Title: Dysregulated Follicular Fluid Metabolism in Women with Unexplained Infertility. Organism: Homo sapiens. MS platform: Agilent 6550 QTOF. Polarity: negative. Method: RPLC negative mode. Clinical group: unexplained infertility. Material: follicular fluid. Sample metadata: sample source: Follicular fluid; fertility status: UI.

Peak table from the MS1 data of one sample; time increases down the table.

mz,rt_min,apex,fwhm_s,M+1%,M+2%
314.9911,10.06,2.2e3,89,-,-
903.0279,10.06,2.2e3,28,-,-
853.0196,10.06,2.2e3,56,-,-
845.0188,10.06,2.2e3,56,-,-
867.0203,10.06,2.1e3,42,-,-
362.9985,10.06,2.1e3,72,-,-
817.0190,10.06,2.1e3,71,-,-
821.0185,10.06,2.1e3,61,-,-
815.0163,10.06,2.1e3,39,-,-
559.0085,10.06,2.1e3,58,-,-
388.9938,10.06,2.1e3,105,-,-
693.0110,10.06,2.1e3,89,-,-
707.0183,10.06,2.1e3,174,-,-
679.0118,10.06,2.1e3,103,-,-
346.9967,10.06,2.1e3,103,-,-
733.0191,10.06,2.1e3,148,-,-
308.9954,10.06,2.1e3,93,-,-
759.0136,10.06,2.0e3,57,-,-
797.0217,10.06,2.0e3,57,-,-
741.0205,10.06,2.0e3,158,-,-
140.9948,10.06,1.8e3,61,-,-
544.8434,10.16,3.8e3,19,-,-
612.3795,10.16,3.7e3,17,-,-
540.8471,10.16,3.4e3,19,-,-
264.9912,10.16,3.2e3,100,-,-
380.9859,10.16,3.2e3,57,-,-
166.8332,10.16,2.7e3,35,-,-
398.9993,10.16,2.6e3,115,-,-
907.0205,10.16,2.5e3,34,-,-
296.9961,10.16,2.5e3,112,-,-
961.0270,10.16,2.5e3,25,-,-
959.0242,10.16,2.4e3,28,-,-
909.0250,10.16,2.4e3,54,-,-
655.0104,10.16,2.4e3,133,-,-
915.0273,10.16,2.4e3,25,-,-
368.9971,10.16,2.4e3,127,-,-
933.0279,10.16,2.4e3,25,-,-
605.0113,10.16,2.3e3,107,-,-
927.0274,10.16,2.3e3,37,-,-
857.0202,10.16,2.3e3,32,-,-
949.0292,10.16,2.3e3,19,-,-
941.0257,10.16,2.3e3,25,-,-
947.0210,10.16,2.3e3,25,-,-
248.9942,10.16,2.3e3,149,-,-
302.9910,10.16,2.3e3,103,-,-
480.9984,10.16,2.3e3,108,-,-
859.0205,10.16,2.3e3,60,-,-
545.0072,10.16,2.3e3,126,-,-
905.0184,10.16,2.3e3,32,-,-
885.0217,10.16,2.2e3,56,-,-
917.0205,10.16,2.2e3,41,-,-
911.0222,10.16,2.2e3,38,-,-
541.0038,10.16,2.2e3,81,-,-
232.9847,10.16,2.2e3,236,-,-
951.0245,10.16,2.2e3,32,-,-
887.0182,10.16,2.2e3,19,-,-
895.0250,10.16,2.2e3,42,-,-
899.0219,10.16,2.2e3,41,-,-
879.0198,10.16,2.2e3,39,-,-
875.0204,10.16,2.2e3,45,-,-
485.0004,10.16,2.1e3,76,-,-
773.0131,10.16,2.1e3,67,-,-
671.0148,10.16,2.1e3,167,-,-
873.0182,10.16,2.1e3,42,-,-
507.0037,10.16,2.1e3,126,-,-
645.2406,10.16,2.1e3,34,-,-
711.0130,10.16,2.0e3,87,-,-
881.0221,10.16,2.0e3,28,-,-
452.9993,10.16,2.0e3,57,-,-
244.9840,10.16,2.0e3,45,-,-
483.0044,10.16,2.0e3,112,-,-
328.9917,10.16,2.0e3,45,-,-
731.0161,10.16,1.9e3,90,-,-
735.0154,10.16,1.9e3,111,-,-
713.0187,10.16,1.9e3,148,-,-
644.2453,10.16,1.9e3,73,-,-
519.0056,10.16,1.9e3,61,-,-
607.4509,10.21,3.7e3,19,-,-
158.8457,10.21,3.4e3,62,-,-
469.3426,10.21,3.3e3,28,-,-
420.2511,10.21,3.3e3,32,-,-
901.0172,10.21,2.8e3,35,-,-
595.0095,10.21,2.5e3,81,-,-
963.0246,10.21,2.5e3,32,-,-
953.0261,10.21,2.4e3,29,-,-
893.0182,10.21,2.4e3,31,-,-
430.9968,10.21,2.4e3,101,-,-
979.0307,10.21,2.4e3,17,-,-
402.9958,10.21,2.4e3,152,-,-
156.8942,10.21,2.4e3,62,-,-
985.0241,10.21,2.4e3,24,-,-
997.0250,10.21,2.3e3,27,-,-
945.0245,10.21,2.3e3,16,-,-
929.0238,10.21,2.3e3,31,-,-
406.9979,10.21,2.3e3,126,-,-
919.0236,10.21,2.2e3,25,-,-
969.0238,10.21,2.2e3,32,-,-
971.0268,10.21,2.2e3,17,-,-
973.0279,10.21,2.1e3,19,-,-
977.0279,10.21,2.1e3,22,-,-
891.0145,10.21,2.0e3,31,-,-
999.0250,10.21,1.9e3,25,-,-
154.8976,10.28,3.2e3,107,-,-
174.8379,10.28,3.2e3,88,-,-
148.8625,10.28,2.8e3,56,-,-
196.8106,10.28,2.3e3,62,-,-
627.4098,10.34,3.4e3,20,-,-
788.5053,10.34,2.8e3,17,-,-
128.8911,10.34,2.6e3,62,-,-
981.0214,10.34,1.7e3,19,-,-
381.3359,10.44,2.3e3,17,-,-
894.5682,10.49,3.6e3,16,-,-
663.4811,10.49,3.4e3,14,-,-
794.9524,10.49,2.7e3,19,-,-
683.4641,10.49,2.6e3,19,-,-
290.9864,10.49,1.9e3,31,-,-
747.0154,10.49,1.5e3,33,-,-
603.0045,10.49,1.4e3,65,-,-
682.0499,10.55,2.8e3,40,-,-
487.3775,10.55,2.4e3,14,-,-
630.9979,10.55,1.8e3,47,-,-
717.0130,10.55,1.7e3,36,-,-
316.9935,10.55,1.7e3,23,-,-
809.0202,10.55,1.6e3,33,-,-
785.0156,10.55,1.6e3,29,-,-
383.3511,10.60,2.7e3,20,-,-
683.0256,10.60,2.0e3,26,-,-
681.0015,10.60,1.9e3,56,-,-
689.0141,10.60,1.8e3,46,-,-
709.0161,10.60,1.7e3,49,-,-
633.0123,10.60,1.7e3,20,-,-
350.9928,10.60,1.7e3,30,-,-
697.4856,10.60,1.6e3,19,-,-
326.9915,10.60,1.6e3,31,-,-
282.9806,10.60,1.5e3,30,-,-
561.0049,10.60,1.5e3,46,-,-
362.9979,10.60,1.4e3,27,-,-
837.0192,10.60,1.4e3,44,-,-
657.4920,10.67,3.5e3,26,-,-
511.4137,10.67,3.5e3,16,-,-
538.9609,10.67,3.3e3,35,-,-
588.9591,10.67,2.7e3,33,-,-
451.3230,10.67,2.5e3,19,-,-
805.0422,10.67,2.4e3,27,-,-
430.9880,10.67,2.3e3,37,-,-
434.9928,10.67,2.3e3,31,-,-
523.0023,10.67,2.1e3,31,-,-
338.9946,10.67,1.8e3,31,-,-
484.9947,10.67,1.8e3,40,-,-
479.0046,10.67,1.8e3,25,-,-
346.9922,10.67,1.8e3,20,-,-
589.0103,10.67,1.8e3,23,-,-
727.0978,10.67,1.7e3,44,-,-
521.0022,10.67,1.7e3,25,-,-
360.9974,10.67,1.7e3,31,-,-
801.0214,10.67,1.6e3,27,-,-
470.9947,10.67,1.6e3,31,-,-
763.0117,10.67,1.4e3,26,-,-
759.5209,10.75,3.7e3,16,-,-
540.3283,10.75,2.8e3,20,-,-
853.4456,10.75,1.7e3,20,-,-
598.4796,10.82,3.5e3,26,-,-
535.4701,10.82,3.4e3,16,-,-
832.5212,10.82,2.4e3,16,-,-
495.3139,10.87,3.8e3,18,-,-
537.4847,10.87,3.3e3,14,-,-
603.5195,10.94,3.5e3,14,-,-
479.3194,10.94,2.6e3,18,-,-
758.5294,10.94,1.4e3,14,-,-
823.0157,10.94,1.2e3,28,-,-
789.5295,10.99,3.8e3,14,-,-
874.4894,10.99,2.9e3,29,60,90
760.5206,10.99,2.7e3,28,-,-
695.4821,10.99,2.5e3,26,-,-
696.4928,10.99,2.0e3,28,-,-
831.5019,10.99,1.7e3,14,-,-
697.4928,11.05,3.1e3,24,-,-
692.5623,11.05,2.4e3,17,-,-
717.5965,11.05,2.3e3,17,-,-
757.5374,11.05,2.2e3,28,-,-
718.5354,11.11,3.4e3,31,-,-
701.5185,11.11,3.4e3,29,-,-
787.5366,11.16,2.5e3,28,-,-
720.5958,11.16,1.7e3,14,-,-
657.0060,11.16,1.0e3,24,-,-
744.6228,11.22,3.4e3,18,53,-
769.6174,11.22,3.3e3,84,-,-
876.5772,11.22,1.9e3,27,-,-
728.6293,11.29,3.2e3,21,58,-
730.9959,11.29,9.6e2,22,-,-
772.6439,11.35,2.0e3,49,-,-
899.5659,11.35,1.4e3,20,-,-
867.6203,11.42,2.7e3,17,-,-
902.5188,11.50,1.4e3,17,-,-
882.6111,11.56,2.5e3,37,-,-
743.6049,11.63,2.1e3,37,-,-
880.5249,11.63,1.7e3,28,-,-
615.0070,11.79,1.7e3,21,-,-
884.6227,11.84,1.9e3,48,-,-
984.7395,11.89,3.8e3,17,-,-
